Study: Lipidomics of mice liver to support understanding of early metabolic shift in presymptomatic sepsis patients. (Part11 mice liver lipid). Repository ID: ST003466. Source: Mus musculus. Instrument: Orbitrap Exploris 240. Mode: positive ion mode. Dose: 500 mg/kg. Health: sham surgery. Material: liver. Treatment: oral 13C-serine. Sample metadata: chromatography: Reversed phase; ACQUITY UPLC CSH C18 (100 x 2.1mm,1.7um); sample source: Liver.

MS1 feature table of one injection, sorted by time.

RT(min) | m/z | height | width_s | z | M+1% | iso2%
9.58 | 848.516 | 1.7e5 | 5 | - | - | -
9.58 | 426.343 | 1.3e5 | 5 | - | - | -
9.59 | 245.100 | 1.5e5 | 9 | - | - | -
9.59 | 387.215 | 1.3e5 | 5 | - | - | -
9.60 | 596.573 | 2.3e5 | 5 | - | - | -
9.61 | 582.556 | 2.0e5 | 3 | - | - | -
9.61 | 1226.010 | 1.9e5 | 5 | - | - | -
9.61 | 805.066 | 1.7e5 | 3 | - | - | -
9.61 | 452.395 | 1.4e5 | 7 | - | - | -
9.62 | 611.608 | 1.5e6 | 9 | 1 | 45 | -
9.62 | 597.594 | 4.4e5 | 5 | - | - | -
9.63 | 1098.011 | 6.4e5 | 5 | 1 | 96 | -
9.63 | 962.540 | 3.3e5 | 7 | 1 | 85 | -
9.64 | 768.554 | 8.0e5 | 9 | - | - | -
9.65 | 1370.092 | 7.5e5 | 8 | 1 | 127 | -
9.65 | 807.573 | 4.3e5 | 6 | 2 | 66 | -
9.66 | 876.504 | 6.1e5 | 10 | - | - | -
9.66 | 227.450 | 3.8e5 | 11 | - | - | -
9.66 | 468.389 | 2.5e5 | 5 | - | - | -
9.67 | 967.567 | 4.7e5 | 12 | - | - | -
9.67 | 832.506 | 3.1e5 | 7 | - | - | -
9.69 | 424.778 | 7.3e5 | 12 | - | - | -
9.69 | 1261.379 | 6.5e5 | 8 | - | - | -
9.69 | 994.558 | 6.0e5 | 13 | - | - | -
9.69 | 1216.825 | 5.7e5 | 4 | - | - | -
9.69 | 756.551 | 3.1e5 | 12 | - | - | -
9.70 | 821.592 | 1.3e6 | 8 | 2 | 102 | -
9.70 | 900.571 | 1.1e6 | 14 | 1 | 73 | -
9.70 | 820.549 | 9.1e5 | 8 | 2 | 91 | -
9.70 | 1225.848 | 6.4e5 | 8 | - | - | -
9.70 | 1372.102 | 5.3e5 | 6 | - | - | -
9.70 | 1227.387 | 5.1e5 | 3 | - | - | -
9.70 | 810.098 | 4.1e5 | 9 | - | - | -
9.70 | 570.456 | 2.7e5 | 10 | - | - | -
9.71 | 833.086 | 1.5e6 | 9 | - | - | -
9.71 | 830.502 | 1.4e6 | 11 | 1 | 38 | -
9.71 | 824.555 | 1.2e6 | 11 | 1 | 62 | -
9.71 | 202.653 | 1.1e6 | 9 | - | - | -
9.71 | 829.576 | 9.6e5 | 10 | 2 | 116 | -
9.71 | 966.560 | 7.0e5 | 14 | - | - | -
